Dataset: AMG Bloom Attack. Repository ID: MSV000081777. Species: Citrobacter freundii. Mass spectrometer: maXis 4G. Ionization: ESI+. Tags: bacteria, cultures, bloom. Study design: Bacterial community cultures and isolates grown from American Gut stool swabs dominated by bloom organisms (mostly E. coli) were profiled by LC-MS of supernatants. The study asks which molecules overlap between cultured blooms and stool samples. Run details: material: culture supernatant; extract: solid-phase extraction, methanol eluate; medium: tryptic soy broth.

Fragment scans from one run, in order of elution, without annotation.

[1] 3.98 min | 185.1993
s [30-100%]: [185.200]
m [10-30%]: [117.013	133.024	140.158	157.191	161.134	162.026	170.143	172.090	172.837	175.143]
w [0-10%]: [83.118	113.075	120.015	124.080	127.015	143.106	145.055	149.025	149.032	149.193	150.026	154.129	156.178	165.203	167.209	182.016	182.146]

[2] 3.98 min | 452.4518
s [30-100%]: [311.379]
m [10-30%]: [312.379]
w [0-10%]: [93.107	95.122	97.131	110.104	116.111	121.147	127.161	155.130	157.199	198.211	244.248	257.219	274.194	285.087	291.136	293.720	295.284	298.255	307.258	341.375	346.798	394.348	402.332	409.417	423.953	450.451]

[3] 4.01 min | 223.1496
s [30-100%]: [209.090	223.149]
m [10-30%]: [144.043	147.148	149.059	155.037	160.062	165.050	167.016	170.102	179.179	192.074	199.144	200.070	203.134	207.113	208.171	208.196]
w [0-10%]: [123.148	140.087	151.071	177.122	181.014	182.147	196.228	207.005	207.191	210.090]

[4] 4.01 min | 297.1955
s [30-100%]: [225.129	249.087	267.099	281.166	282.751	283.139]
m [10-30%]: [83.015	96.092	108.125	140.095	151.075	162.153	197.202	209.092	227.096	227.140	229.077	229.115	238.256	239.164	243.297	249.030	249.286	268.069	269.096	272.091	283.242	284.142]

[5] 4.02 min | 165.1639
s [30-100%]: [165.168]
m [10-30%]: [84.992	124.131	136.153	139.174]
w [0-10%]: [84.977	120.020	120.123	122.128	123.137	126.043	137.160	147.147	148.125	150.081]

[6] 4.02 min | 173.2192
s [30-100%]: [89.092	173.219]
m [10-30%]: [83.080	83.116	103.116	107.102	117.132	144.989	170.117]
w [0-10%]: [81.100	90.097	91.090	95.120	126.029	131.049	131.983	139.106	149.064	150.074	155.200	161.107	171.009	171.143]

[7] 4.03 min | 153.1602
s [30-100%]: [135.141	153.161]
m [10-30%]: [123.135]
w [0-10%]: [79.079	83.115	100.124	107.097	109.114	110.114	110.130	112.121	122.108	122.134	124.019	124.144	134.109	137.117	144.096]

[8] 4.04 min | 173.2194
s [30-100%]: [89.093	103.114	173.219]
m [10-30%]: [75.072	117.135	135.169]
w [0-10%]: [81.015	81.097	83.081	83.116	88.041	90.070	90.099	95.122	99.007	101.094	107.109	107.131	121.128	130.136	131.158	132.160	135.152	149.997	150.069	151.079	151.147	154.145]

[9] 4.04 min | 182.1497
s [30-100%]: [182.151]
m [10-30%]: [85.108	140.124	153.194	155.176]
w [0-10%]: [107.993	111.132	125.116	125.162	136.135	136.165	138.119	138.178	139.111	141.076	144.105	155.098	156.121	156.197	160.028	161.073	163.144	163.210	164.132	166.172	168.154]

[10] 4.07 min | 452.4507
s [30-100%]: [311.378]
m [10-30%]: [312.377]
w [0-10%]: [142.085	155.070	211.223	216.144	237.288	269.179	335.841	344.352	391.365	396.295	434.431]

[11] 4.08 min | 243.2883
s [30-100%]: [95.120	109.140	120.125]
m [10-30%]: [79.083	80.971	83.115	84.120	85.096	93.110	103.091	118.100	123.164	127.099	127.162	147.177	154.135	166.116	168.116	172.174	197.203	200.069	211.209	217.117	217.218	224.166	231.175	233.192	238.133]

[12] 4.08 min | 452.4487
s [30-100%]: [311.376]
m [10-30%]: [312.383	452.449]
w [0-10%]: [83.114	84.114	93.111	99.084	130.114	136.128	136.177	141.027	142.081	155.069	194.151	196.160	216.149	217.082	249.176	285.230	305.710	307.193	347.738	359.386	363.285	371.290	416.357	432.307	434.435]

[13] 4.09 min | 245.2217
s [30-100%]: [245.224]
m [10-30%]: [96.127	120.126]
w [0-10%]: [83.115	98.095	121.131	125.113	132.141	133.120	154.117	154.140	156.029	161.195	183.066	186.022	186.154	189.207	197.199	211.143	217.217	237.216]

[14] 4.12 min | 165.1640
s [30-100%]: [84.991	165.164]
m [10-30%]: [103.008	111.066	122.139	130.085	133.124	135.178]
w [0-10%]: [123.113	123.134	131.102	139.134	139.173	149.165]

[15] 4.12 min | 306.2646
s [30-100%]: [306.264]
m [10-30%]: [91.088	103.092	143.132	156.139	167.138	170.162	207.104	211.221	232.214	260.243	261.250]
w [0-10%]: [82.973	133.081	143.064	155.168	157.142	168.144	172.990	193.161	239.200	243.119	245.233	246.227	248.256	255.162	290.293	304.320]

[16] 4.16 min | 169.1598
s [30-100%]: [169.159]
m [10-30%]: [84.989	142.074	164.071]
w [0-10%]: [85.105	97.104	98.135	135.112	150.144	156.090	161.124	167.189]

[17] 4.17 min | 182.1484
s [30-100%]: [182.150]
m [10-30%]: [140.123	151.200	153.196	155.177	164.131]
w [0-10%]: [80.080	82.098	101.992	108.998	111.131	123.114	125.122	135.141	136.148	137.018	137.164	138.165	145.121	147.114	152.150	154.199	156.202	163.136	166.167	168.155	170.130	171.094]

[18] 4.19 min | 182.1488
s [30-100%]: [182.148]
m [10-30%]: [136.123	141.151	147.115	151.140	153.198	155.176]
w [0-10%]: [85.109	110.139	122.126	123.134	133.120	135.125	137.157	138.118	138.133	158.124	163.147	164.126	165.159	169.120	178.042]

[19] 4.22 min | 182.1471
s [30-100%]: [153.196	182.150]
m [10-30%]: [84.109	110.113	119.996	122.132	127.169	136.128	140.124	152.147	153.158	155.201	160.118	164.124	176.095	178.097	179.163]
w [0-10%]: [114.132	121.125	135.143	147.015	149.091	154.202	155.165	158.105	160.023	163.036	165.190]

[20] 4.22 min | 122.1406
s [30-100%]: [105.108]
m [10-30%]: [79.081	80.079	106.093]

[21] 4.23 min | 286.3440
s [30-100%]: [132.150]
m [10-30%]: [155.200]
w [0-10%]: [133.153	156.204	286.344]

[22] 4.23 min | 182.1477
s [30-100%]: [164.131	182.148]
m [10-30%]: [93.076	110.112	125.121	140.115	153.196	155.175]
w [0-10%]: [109.113	111.132	118.109	119.076	122.118	123.137	127.168	138.113	155.114	163.124	169.118]

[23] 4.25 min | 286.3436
s [30-100%]: [132.150]
m [10-30%]: [155.199]
w [0-10%]: [81.099	133.155	286.346]

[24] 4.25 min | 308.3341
s [30-100%]: [308.335]
m [10-30%]: [162.146]
w [0-10%]: [85.105	98.112	133.124	136.122	172.070	172.133	188.137	200.206	210.166	211.229	229.190	235.157	246.225	249.197	264.151	264.972	291.271	303.203	303.247	306.325	306.358	306.717]

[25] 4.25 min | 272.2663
s [30-100%]: [143.125	157.146	272.264]
m [10-30%]: [81.103	108.086	115.098	155.126	156.139	157.076	158.150	170.130	170.157	183.167	191.186	197.197	226.244	239.202	270.173]
w [0-10%]: [98.097	129.112	131.126	133.112	189.076	226.271	241.949]

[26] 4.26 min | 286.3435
s [30-100%]: [132.150]
m [10-30%]: [155.201]
w [0-10%]: [81.099	95.123	103.114	108.069	110.113	116.110	117.135	133.156	160.114	175.150	190.233	203.218	217.821	223.233	240.146	243.211	250.217	251.248	261.008	261.233	261.763	264.304	269.134	271.227]

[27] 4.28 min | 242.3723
s [30-100%]: [83.114	120.125	131.157	150.949	176.108	197.045	198.110	225.001	225.223	238.197]
m [10-30%]: [154.129]

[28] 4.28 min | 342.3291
s [30-100%]: [342.333]
m [10-30%]: [188.138]
w [0-10%]: [132.152	137.126	154.124	154.915	155.156	167.121	173.158	185.116	185.139	188.104	194.148	197.201	207.160	213.226	230.198	236.183	250.222	271.089	277.207	282.928	289.228	295.221	300.128	331.797	338.193	340.291]

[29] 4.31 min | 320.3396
s [30-100%]: [120.124	166.147]
m [10-30%]: [167.149]
w [0-10%]: [95.120	121.125	131.095	155.199	306.017	317.217	320.339]

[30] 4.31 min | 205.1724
s [30-100%]: [144.132	146.111	188.140]
m [10-30%]: [106.006	117.086	118.108	119.111	132.128	142.118	155.139	157.017	159.148	161.049	170.121	171.025	175.123	178.151	179.222	188.170	205.169]
w [0-10%]: [143.126	144.052	188.961	189.182]

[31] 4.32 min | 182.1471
s [30-100%]: [153.194	182.147]
m [10-30%]: [84.110	113.062	121.142	123.138	127.166	135.114	155.180	164.130]
w [0-10%]: [111.127	114.089	121.118	122.999	125.105	136.139	137.163	145.108	149.128	153.123	156.135	159.025	160.962	166.118]

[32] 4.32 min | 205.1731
s [30-100%]: [146.112	188.139]
m [10-30%]: [118.107	131.049	132.126	142.113	159.151	181.155	188.111]
w [0-10%]: [115.092	124.016	145.108	147.086	155.119	160.123	169.116	172.102	189.138	190.145	205.174]

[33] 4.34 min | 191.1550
s [30-100%]: [191.155]
m [10-30%]: [189.137]
w [0-10%]: [105.991	107.092	152.113	158.108	165.138	168.033	168.122	173.169	177.117]

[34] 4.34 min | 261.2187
s [30-100%]: [136.128	261.218]
m [10-30%]: [97.137	107.079	121.023	155.137	195.087	219.188	239.163	245.177	250.721]
w [0-10%]: [98.093	149.158	156.120	157.059	204.157	211.239	218.107	234.238	237.144	237.206	244.189]

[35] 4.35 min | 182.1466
s [30-100%]: [155.176	182.146]
m [10-30%]: [113.075	127.171	147.112	153.197]
w [0-10%]: [94.110	97.111	109.114	117.015	120.003	122.129	137.170	139.134	140.126	149.013	154.189	163.125	164.115	164.149	169.065	169.120]

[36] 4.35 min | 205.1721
s [30-100%]: [188.137]
m [10-30%]: [144.133	182.143]
w [0-10%]: [107.028	118.105	132.116	138.074	142.114	143.122	144.096	146.106	147.117	169.123	179.061	179.183	184.149	187.867	189.116	189.144]

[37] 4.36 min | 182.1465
s [30-100%]: [182.146]
m [10-30%]: [95.096	99.020	111.129	117.105	138.124	138.177	140.126	147.134	154.193	155.172	156.149	160.117	180.141]
w [0-10%]: [91.065	127.166	128.105	128.981	135.145	138.108	141.122	151.168	153.122	153.183	160.023	165.153	170.129	178.101]

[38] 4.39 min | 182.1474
s [30-100%]: [182.147]
w [0-10%]: [95.117	97.113	109.115	110.116	121.108	123.090	127.166	134.120	137.121	139.137	140.122	153.002	153.191	154.155	155.174	156.192	163.140	163.212	164.132	165.161	166.046	174.127]

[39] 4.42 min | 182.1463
s [30-100%]: [153.194	155.162	164.130]
m [10-30%]: [81.095	83.079	84.116	93.091	97.105	105.972	110.104	120.103	124.115	127.098	136.002	137.130	138.107	139.164	151.065	153.145	154.193	156.118	156.171	158.031	160.024	168.088	169.108	169.146	170.131]

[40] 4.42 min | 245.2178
s [30-100%]: [120.123	245.216]
m [10-30%]: [121.141	154.128	164.211	170.152	202.968	212.231	222.125	243.183]
w [0-10%]: [95.120	129.145	173.175	196.976	197.195	215.106	217.213	221.120	223.179	236.163	243.046]

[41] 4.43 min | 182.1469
s [30-100%]: [182.147]
m [10-30%]: [125.115	138.112	152.149	153.192	155.174	163.143	163.202	164.125]
w [0-10%]: [112.121	118.103	121.107	123.134	127.061	127.170	140.120	141.121	141.999	146.081	153.160	156.195	165.168	167.095	171.109]

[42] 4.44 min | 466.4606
s [30-100%]: [325.391]
m [10-30%]: [205.148	283.225	284.198	419.320]
w [0-10%]: [83.111	97.132	106.082	147.167	154.999	164.165	184.166	205.091	207.112	209.184	291.211	293.736	310.955	311.319	326.357	327.204	339.230	373.784	408.372	418.396	437.319	440.363	448.449]

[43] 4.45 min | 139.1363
s [30-100%]: [121.120	139.136]
m [10-30%]: [109.116]
w [0-10%]: [78.956	80.083	93.075	94.098	95.094	110.120	120.088	120.108	121.077	122.123]

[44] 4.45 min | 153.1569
s [30-100%]: [123.134	135.137	153.155]
w [0-10%]: [110.099	122.124	130.080]

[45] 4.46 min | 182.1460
s [30-100%]: [182.146]
m [10-30%]: [140.121	155.173	161.130	164.134	168.148	169.119]
w [0-10%]: [79.082	81.082	97.097	109.117	111.131	117.010	121.117	122.126	128.046	133.124	138.111	141.001	142.026	148.128	152.097	152.123	155.097	156.054	157.048	163.179	171.116]

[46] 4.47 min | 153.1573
s [30-100%]: [153.157]
m [10-30%]: [122.128	131.059	132.096	135.142]
w [0-10%]: [80.077	96.118	97.062	107.102	123.134	124.140	136.061]

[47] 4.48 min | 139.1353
s [30-100%]: [121.119	139.135]
w [0-10%]: [94.098	98.029	99.012	108.104	109.082	109.114	111.095	121.001	123.087]

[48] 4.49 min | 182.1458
s [30-100%]: [182.145]
m [10-30%]: [127.168	153.192	156.121	164.130]
w [0-10%]: [86.089	90.981	122.096	125.151	127.151	133.126	140.120	140.146	141.128	147.041	155.177	163.191	164.070	165.155	169.114	171.022	174.038	176.125]

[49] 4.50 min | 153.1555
s [30-100%]: [153.155]
m [10-30%]: [109.140	123.135	135.141]
w [0-10%]: [80.080	96.076	107.098	109.089	110.074	119.073	124.134	127.164	140.119]

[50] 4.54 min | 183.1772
s [30-100%]: [183.177]
m [10-30%]: [127.172	138.176	155.176	156.118	157.191	162.017	162.065	164.130	165.164]
w [0-10%]: [96.113	101.986	114.997	126.117	134.105	141.046	144.006	154.195	155.956	156.094	157.029	160.115	165.127	177.042	180.060]

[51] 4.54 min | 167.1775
s [30-100%]: [167.177]
m [10-30%]: [77.047	84.983	121.125	125.119	139.169	149.161	151.136	164.133]
w [0-10%]: [99.007	101.025	107.086	120.130	124.112	124.127	126.029	135.115	139.057	162.078]
